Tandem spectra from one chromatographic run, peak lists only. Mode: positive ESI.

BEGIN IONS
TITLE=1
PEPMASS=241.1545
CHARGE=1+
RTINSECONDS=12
62.9826 22
70.9268 2
80.9484 8
82.9454 11
98.9192 15
116.8367 2
116.9864 3
134.9962 3
193.8715 3
225.0424 7
235.8280 3
241.1543 100
END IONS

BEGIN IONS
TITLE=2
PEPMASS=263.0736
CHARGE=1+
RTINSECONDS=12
62.9826 53
70.8826 3
74.0043 2
80.9486 16
82.9455 32
98.9194 100
100.9723 3
104.9926 10
120.9662 5
203.0527 51
204.2623 3
263.0736 57
END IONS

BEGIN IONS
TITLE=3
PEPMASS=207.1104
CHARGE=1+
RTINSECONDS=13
62.9825 3
80.9485 3
120.0811 2
149.0189 2
166.0841 12
181.8757 2
207.1104 100
END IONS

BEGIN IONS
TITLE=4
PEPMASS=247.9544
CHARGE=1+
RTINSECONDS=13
53.0831 2
57.9053 2
63.0452 2
82.9456 100
104.9928 41
105.9961 32
128.9673 3
133.0832 3
146.0523 3
207.1111 6
END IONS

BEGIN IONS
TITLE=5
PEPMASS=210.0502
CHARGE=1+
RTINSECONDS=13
100.0337 6
108.0253 6
138.1169 6
146.0189 7
151.0482 9
178.9588 6
202.0990 6
210.0502 100
END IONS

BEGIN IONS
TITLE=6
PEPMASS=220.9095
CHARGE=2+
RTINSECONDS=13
80.9485 100
104.9927 9
138.9064 1
END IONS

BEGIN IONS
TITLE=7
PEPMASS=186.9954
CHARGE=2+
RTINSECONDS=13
104.9927 100
END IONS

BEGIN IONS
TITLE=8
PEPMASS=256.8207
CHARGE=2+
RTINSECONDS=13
80.9485 100
82.9456 33
138.9065 5
140.9035 5
174.9957 1
198.8615 2
END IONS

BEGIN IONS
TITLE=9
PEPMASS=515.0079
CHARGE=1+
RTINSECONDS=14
80.9485 5
82.9456 3
93.8661 1
104.9927 89
128.9536 29
180.7919 1
186.9953 100
198.8629 2
220.9098 2
222.9067 2
268.9984 47
292.9584 2
END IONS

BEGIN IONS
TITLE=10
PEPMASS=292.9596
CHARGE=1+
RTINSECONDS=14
62.9826 1
128.9536 100
END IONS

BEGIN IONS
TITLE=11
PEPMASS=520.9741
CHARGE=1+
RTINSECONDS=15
59.0503 6
62.9827 13
77.8842 6
80.9482 11
82.9456 9
96.9222 16
98.9196 14
104.9927 16
128.9537 30
135.0030 100
144.9276 10
217.0054 8
END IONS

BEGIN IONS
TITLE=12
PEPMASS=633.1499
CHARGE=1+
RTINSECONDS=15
74.9528 10
80.9486 47
82.9456 35
96.9220 10
104.9926 100
108.1161 11
128.9537 79
186.9956 73
222.9073 13
244.9539 65
246.9493 50
256.8246 10
268.9987 38
292.9590 14
338.9151 11
506.4929 12
600.3254 12
633.1482 33
END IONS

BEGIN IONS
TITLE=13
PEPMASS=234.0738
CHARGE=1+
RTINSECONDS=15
52.0051 32
68.0227 33
135.0027 100
165.9671 35
230.8622 37
END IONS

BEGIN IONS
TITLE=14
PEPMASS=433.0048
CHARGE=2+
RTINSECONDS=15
80.9485 34
82.9456 15
104.9927 100
128.9536 11
138.9067 4
140.9036 3
186.9953 61
196.8650 4
198.8623 9
200.8592 2
256.8196 3
258.8186 1
268.9987 7
END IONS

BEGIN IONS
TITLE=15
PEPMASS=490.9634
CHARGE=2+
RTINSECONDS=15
80.9486 100
82.9455 21
104.9927 95
128.9538 28
138.9064 13
140.9034 9
162.9510 8
186.9954 81
196.8651 14
198.8619 17
200.8596 6
244.9538 42
244.9778 3
254.8236 5
256.8210 14
258.8179 5
268.9156 2
268.9989 21
END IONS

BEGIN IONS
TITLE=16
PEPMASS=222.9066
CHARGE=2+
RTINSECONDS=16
80.9485 100
82.9456 97
104.9927 24
140.9036 3
164.9204 5
225.0427 12
227.0222 1
END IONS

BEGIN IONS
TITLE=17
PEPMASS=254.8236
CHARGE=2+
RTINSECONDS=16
80.9485 100
104.9927 1
138.9064 9
196.8652 2
END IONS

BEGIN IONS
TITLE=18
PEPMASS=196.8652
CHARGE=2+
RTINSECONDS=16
80.9485 100
179.1106 1
END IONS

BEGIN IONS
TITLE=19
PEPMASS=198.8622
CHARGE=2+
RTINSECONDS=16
80.9485 100
82.9456 51
END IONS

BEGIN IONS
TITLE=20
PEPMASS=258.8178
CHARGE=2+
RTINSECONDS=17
80.9485 99
82.9456 100
138.9064 3
140.9035 11
142.9007 2
154.9690 6
198.8628 1
200.8611 1
END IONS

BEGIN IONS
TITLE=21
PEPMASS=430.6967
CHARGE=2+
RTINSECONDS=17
80.9485 100
82.9456 18
135.0029 2
138.9063 14
140.9040 4
149.0192 1
196.8650 17
198.8620 14
254.8236 7
256.8203 11
END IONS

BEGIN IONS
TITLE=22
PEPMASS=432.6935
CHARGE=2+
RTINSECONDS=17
59.5853 1
80.9485 88
82.9456 36
104.9927 100
128.9537 10
133.8324 1
138.9064 9
140.9039 9
186.9953 65
196.8647 8
198.8623 20
200.8594 4
253.9949 1
254.8221 1
256.8203 9
258.8181 3
268.9972 6
418.7189 1
END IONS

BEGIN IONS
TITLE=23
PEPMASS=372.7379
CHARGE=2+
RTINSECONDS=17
80.9485 100
82.9456 20
91.0579 6
135.0029 2
138.9064 20
140.9034 11
196.8652 14
198.8622 15
254.8229 2
256.8209 2
287.0073 2
END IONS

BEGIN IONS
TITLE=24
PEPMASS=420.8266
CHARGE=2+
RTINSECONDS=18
80.9485 100
82.9456 34
104.9927 40
119.2870 1
128.9535 9
138.9065 3
140.9033 3
162.9509 5
164.9474 2
186.9952 6
196.8652 2
198.8619 7
220.9095 17
222.9064 15
244.9541 10
246.9512 2
256.8192 2
439.5093 1
END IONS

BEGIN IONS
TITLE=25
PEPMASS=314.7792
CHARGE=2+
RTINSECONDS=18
62.9825 2
80.9485 100
82.9455 25
135.0033 2
138.9065 8
140.9037 5
143.3460 1
150.9764 3
156.3947 1
156.9854 2
174.9960 2
177.0648 1
196.8645 5
198.8621 6
209.3326 1
217.8063 1
END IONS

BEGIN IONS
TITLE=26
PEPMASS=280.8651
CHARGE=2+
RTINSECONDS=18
62.9826 1
80.9485 100
82.9456 44
104.9927 18
138.9065 3
140.9034 3
154.9694 1
164.9203 3
212.9716 2
222.9077 2
299.0628 1
END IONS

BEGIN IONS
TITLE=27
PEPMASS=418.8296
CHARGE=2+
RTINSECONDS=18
62.9827 2
80.9485 100
88.9315 1
98.9192 1
104.9927 30
128.9537 6
135.0031 2
138.9064 5
158.2026 1
158.2157 1
162.9509 3
186.9955 4
196.8655 7
213.6056 1
220.9095 25
244.9540 10
254.8202 1
377.0591 1
END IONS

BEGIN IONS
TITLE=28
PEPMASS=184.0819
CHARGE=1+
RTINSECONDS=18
52.9805 2
82.9454 7
96.0732 2
119.0190 11
125.0210 100
137.0296 11
142.0346 5
160.0450 2
161.0406 3
161.0661 3
179.0519 3
179.0764 3
END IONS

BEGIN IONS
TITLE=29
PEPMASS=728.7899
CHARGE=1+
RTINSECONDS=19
80.9484 77
82.9456 31
96.9224 46
104.9927 77
128.9541 75
135.0031 38
144.9273 40
186.9940 45
205.9354 23
222.9050 29
226.9881 42
244.9538 100
246.9522 53
260.9284 49
268.9967 35
445.7219 25
465.5503 32
521.2236 30
END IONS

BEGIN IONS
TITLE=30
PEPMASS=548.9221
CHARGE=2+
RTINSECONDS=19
80.9485 79
82.9458 3
104.9927 98
128.9535 53
162.9512 13
186.9953 70
191.0400 5
198.8624 3
220.9097 6
244.9538 100
246.7932 2
256.8209 4
258.8163 2
268.9161 5
268.9978 26
292.9593 3
488.4444 3
539.0585 3
END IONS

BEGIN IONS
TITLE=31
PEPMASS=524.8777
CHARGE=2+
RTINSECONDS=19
73.1672 3
80.9485 100
104.9927 98
128.9536 61
162.9504 15
169.0295 4
186.9954 50
220.9092 19
244.9537 85
244.9775 5
268.9980 9
282.9133 3
396.1994 3
528.8477 3
END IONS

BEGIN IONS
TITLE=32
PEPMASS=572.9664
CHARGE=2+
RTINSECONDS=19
77.5747 2
80.6668 2
80.9485 45
82.9456 2
83.8572 2
104.9927 98
128.9536 57
162.9507 6
186.9953 100
195.5607 2
220.9077 2
222.9057 2
244.9538 60
268.9149 3
268.9980 49
292.9595 7
425.2112 2
543.8590 2
END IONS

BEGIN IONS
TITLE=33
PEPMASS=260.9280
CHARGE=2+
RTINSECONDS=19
62.9826 25
80.9484 6
82.9455 10
96.9223 100
104.9924 1
120.9664 5
120.9876 1
END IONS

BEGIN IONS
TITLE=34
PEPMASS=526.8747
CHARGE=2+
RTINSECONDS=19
52.7018 3
55.9055 3
64.8649 3
80.9485 76
82.9456 38
104.9926 100
128.9536 69
140.0721 3
162.9512 6
164.9487 3
186.9953 40
213.5737 4
220.9101 5
222.9062 10
244.9537 51
246.9508 20
268.9983 9
468.7551 3
END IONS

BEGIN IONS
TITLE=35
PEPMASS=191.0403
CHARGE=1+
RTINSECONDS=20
62.9826 3
167.0553 1
173.0296 14
191.0401 100
END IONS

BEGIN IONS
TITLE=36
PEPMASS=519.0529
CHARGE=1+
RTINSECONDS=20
51.0429 4
62.9825 9
70.0012 4
80.9486 10
82.9457 7
94.0983 4
96.9223 19
104.9922 6
128.9535 17
144.9276 6
167.0552 7
191.0401 100
191.0760 22
202.9432 6
205.1558 5
213.0225 6
231.0329 10
295.0259 19
END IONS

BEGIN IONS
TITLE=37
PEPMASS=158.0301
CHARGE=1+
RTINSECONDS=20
78.8866 17
108.9504 19
158.0294 100
END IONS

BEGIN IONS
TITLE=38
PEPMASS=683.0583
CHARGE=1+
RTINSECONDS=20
96.9224 66
98.9195 30
104.9927 32
128.9536 74
186.9963 35
191.0402 100
191.0764 32
199.7848 26
199.8040 26
213.0216 26
222.9055 31
234.8086 27
244.9545 35
250.8650 25
254.7683 24
295.0268 56
543.7520 30
665.3199 30
END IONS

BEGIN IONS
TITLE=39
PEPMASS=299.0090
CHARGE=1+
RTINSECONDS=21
62.9826 3
104.9926 4
135.0029 100
END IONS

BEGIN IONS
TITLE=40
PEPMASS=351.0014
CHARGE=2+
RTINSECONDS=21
104.9927 100
128.9536 24
186.9953 45
268.9983 2
END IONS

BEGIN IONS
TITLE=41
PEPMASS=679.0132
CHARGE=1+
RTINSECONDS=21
87.1201 1
104.9927 45
128.9536 43
186.9953 85
217.8498 1
244.9550 1
268.9167 2
268.9982 100
292.9597 19
310.2230 1
316.9210 3
351.0023 2
476.3119 1
613.4535 1
END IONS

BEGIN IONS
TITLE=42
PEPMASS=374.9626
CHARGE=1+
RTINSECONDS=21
62.9825 1
80.9485 2
128.9536 100
END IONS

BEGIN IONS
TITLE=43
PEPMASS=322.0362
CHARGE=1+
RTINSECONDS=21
57.9830 2
64.0140 3
93.9189 3
104.9930 5
128.9538 4
158.0301 100
160.2005 2
240.0316 4
278.0097 3
284.8093 3
299.0616 10
312.2076 4
END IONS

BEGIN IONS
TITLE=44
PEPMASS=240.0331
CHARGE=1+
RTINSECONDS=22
66.9810 2
75.8927 2
80.9485 8
158.0300 100
END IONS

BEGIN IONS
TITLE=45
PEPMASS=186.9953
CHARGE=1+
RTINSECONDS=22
104.9927 100
END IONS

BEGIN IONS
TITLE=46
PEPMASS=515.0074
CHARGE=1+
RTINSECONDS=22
104.9927 85
128.9536 27
186.9953 100
268.9982 41
292.9587 2
END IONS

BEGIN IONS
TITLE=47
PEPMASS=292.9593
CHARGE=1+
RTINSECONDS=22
128.9535 100
END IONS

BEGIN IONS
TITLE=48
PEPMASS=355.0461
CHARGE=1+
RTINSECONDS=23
62.9825 10
91.0579 14
93.0927 2
97.1052 2
128.9538 13
138.9257 2
191.0401 100
191.0764 32
213.0215 4
231.0328 8
267.0417 2
276.3369 3
285.0091 6
END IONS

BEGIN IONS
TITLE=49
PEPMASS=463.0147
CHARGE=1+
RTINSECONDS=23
62.9824 6
91.0580 18
104.9924 7
128.9538 40
135.0029 100
186.9963 7
223.0639 11
225.0433 13
270.8982 6
285.0153 7
299.0617 18
END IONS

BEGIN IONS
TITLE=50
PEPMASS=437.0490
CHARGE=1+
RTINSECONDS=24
89.1068 14
128.9534 69
134.1735 17
191.0407 100
191.0769 29
204.9026 14
224.0378 14
372.3309 14
END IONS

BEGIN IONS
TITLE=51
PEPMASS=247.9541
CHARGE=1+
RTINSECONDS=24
82.9455 60
104.9927 100
105.9963 33
225.0427 64
227.0212 12
END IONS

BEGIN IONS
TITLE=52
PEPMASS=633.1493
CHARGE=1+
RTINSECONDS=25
80.9488 19
91.1161 20
94.1251 17
104.9927 50
128.9534 100
136.1450 17
186.0929 20
186.9955 29
224.7555 20
244.9540 23
326.1463 19
343.0782 21
633.1473 54
END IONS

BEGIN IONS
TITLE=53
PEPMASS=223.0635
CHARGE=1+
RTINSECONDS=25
65.8867 2
73.0477 3
80.9485 48
82.9455 43
91.0579 5
104.9928 13
112.8868 2
124.0589 2
207.0313 16
209.0120 5
223.0635 100
END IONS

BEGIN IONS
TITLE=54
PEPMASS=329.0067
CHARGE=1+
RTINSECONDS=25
62.9579 1
62.9828 2
78.9563 6
82.9455 5
98.9846 2
104.9927 100
128.9537 20
164.9207 2
171.0448 2
186.9965 3
247.0046 11
325.1143 2
END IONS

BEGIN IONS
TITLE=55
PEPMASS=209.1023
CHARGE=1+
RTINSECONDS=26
97.9307 5
128.9538 14
135.0806 27
145.1915 6
149.0229 10
149.0449 7
167.0555 100
169.0348 6
209.1012 9
END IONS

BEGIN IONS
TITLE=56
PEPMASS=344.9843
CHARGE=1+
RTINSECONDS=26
57.0821 4
62.9825 12
66.0680 4
104.9927 100
128.9537 6
133.8532 5
144.9280 5
201.1957 5
262.9810 19
279.9937 5
286.0807 5
END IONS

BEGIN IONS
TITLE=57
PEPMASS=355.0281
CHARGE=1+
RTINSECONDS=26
73.0476 14
91.0579 52
128.9535 51
149.1551 9
191.0408 59
191.0766 100
285.0096 29
END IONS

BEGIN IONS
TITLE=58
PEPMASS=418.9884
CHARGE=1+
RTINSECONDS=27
50.3881 26
57.7865 24
64.9552 25
71.2169 31
74.4679 32
104.9925 100
128.9536 72
137.6330 34
190.6213 30
241.4499 30
266.3525 43
END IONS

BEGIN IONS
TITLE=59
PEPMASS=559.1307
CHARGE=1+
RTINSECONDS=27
50.0673 8
51.0453 9
62.9826 43
104.9932 26
128.9542 12
144.9847 22
186.9955 27
219.9283 12
226.9881 42
268.9973 14
559.1328 100
END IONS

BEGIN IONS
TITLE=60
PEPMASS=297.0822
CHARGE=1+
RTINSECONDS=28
66.0961 17
91.0578 27
130.9259 18
131.0982 20
225.0430 25
283.0300 100
END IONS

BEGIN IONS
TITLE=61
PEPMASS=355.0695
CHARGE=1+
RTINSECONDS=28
52.9345 12
62.9824 21
85.9560 16
91.0578 100
128.9537 23
191.0403 56
191.0770 52
285.0091 66
355.0684 31
END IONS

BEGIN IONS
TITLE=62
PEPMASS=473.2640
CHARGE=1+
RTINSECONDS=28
59.0613 100
END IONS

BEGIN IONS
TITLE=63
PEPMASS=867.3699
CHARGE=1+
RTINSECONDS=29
96.9863 2
128.9537 6
195.9541 3
292.9590 4
453.1666 100
598.7960 3
END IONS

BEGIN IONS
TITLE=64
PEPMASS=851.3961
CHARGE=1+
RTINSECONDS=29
84.8035 2
109.7144 2
137.6361 2
437.1931 100
724.1063 2
764.7673 3
END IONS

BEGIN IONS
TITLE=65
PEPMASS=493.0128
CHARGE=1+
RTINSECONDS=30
104.9928 100
128.9534 7
173.9646 9
186.9964 12
195.0771 8
196.1414 8
201.0529 7
247.0038 47
284.7083 7
448.3748 7
451.2625 7
END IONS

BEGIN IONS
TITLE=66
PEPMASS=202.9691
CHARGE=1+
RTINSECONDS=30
59.0628 5
62.9826 25
67.0965 4
101.0085 6
119.0191 100
120.9668 21
137.0296 77
161.0662 18
179.0767 23
END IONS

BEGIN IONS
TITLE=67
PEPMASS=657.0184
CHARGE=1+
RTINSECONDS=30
68.9909 26
96.9096 25
104.9926 62
128.9539 28
186.9949 58
219.2091 26
247.0046 100
268.9986 29
272.3095 27
329.0059 29
340.3655 27
347.4251 32
629.2266 28
END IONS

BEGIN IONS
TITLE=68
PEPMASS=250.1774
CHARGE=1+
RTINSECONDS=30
78.0567 21
80.0557 20
86.0110 21
182.8026 24
227.0213 47
229.0021 40
250.1777 100
END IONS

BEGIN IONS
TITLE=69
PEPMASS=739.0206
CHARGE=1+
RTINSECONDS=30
69.0108 53
104.9925 67
110.9920 51
247.0043 67
329.0073 100
558.8227 70
END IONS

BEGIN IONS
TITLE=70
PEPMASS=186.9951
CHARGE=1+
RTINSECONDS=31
104.9927 100
END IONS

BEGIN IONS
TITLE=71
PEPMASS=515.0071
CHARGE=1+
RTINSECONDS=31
62.0008 1
104.9927 82
128.9536 4
186.9953 100
268.9980 41
END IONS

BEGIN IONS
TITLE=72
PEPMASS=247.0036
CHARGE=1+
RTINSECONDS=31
82.9456 19
104.9927 100
124.0864 2
182.1442 2
219.0539 2
END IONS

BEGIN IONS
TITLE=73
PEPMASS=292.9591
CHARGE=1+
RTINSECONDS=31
53.2684 1
62.8180 1
63.5453 1
96.3860 1
103.2171 1
106.9184 1
110.3112 2
128.9536 100
254.4411 2
289.3433 1
END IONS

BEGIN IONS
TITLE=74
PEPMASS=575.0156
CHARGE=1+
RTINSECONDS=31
104.9927 77
186.9955 29
231.9115 20
241.0028 22
247.0036 100
268.9973 21
329.0063 49
END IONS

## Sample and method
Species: Homo sapiens
Instrument: Thermo Scientific Q Exactive Orbitrap
Treatment: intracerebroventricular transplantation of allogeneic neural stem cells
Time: run-in end (before transplantation)
Method: lipidomics positive mode
Material: cerebrospinal fluid
Clinical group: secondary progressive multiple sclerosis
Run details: time group: REND
Title: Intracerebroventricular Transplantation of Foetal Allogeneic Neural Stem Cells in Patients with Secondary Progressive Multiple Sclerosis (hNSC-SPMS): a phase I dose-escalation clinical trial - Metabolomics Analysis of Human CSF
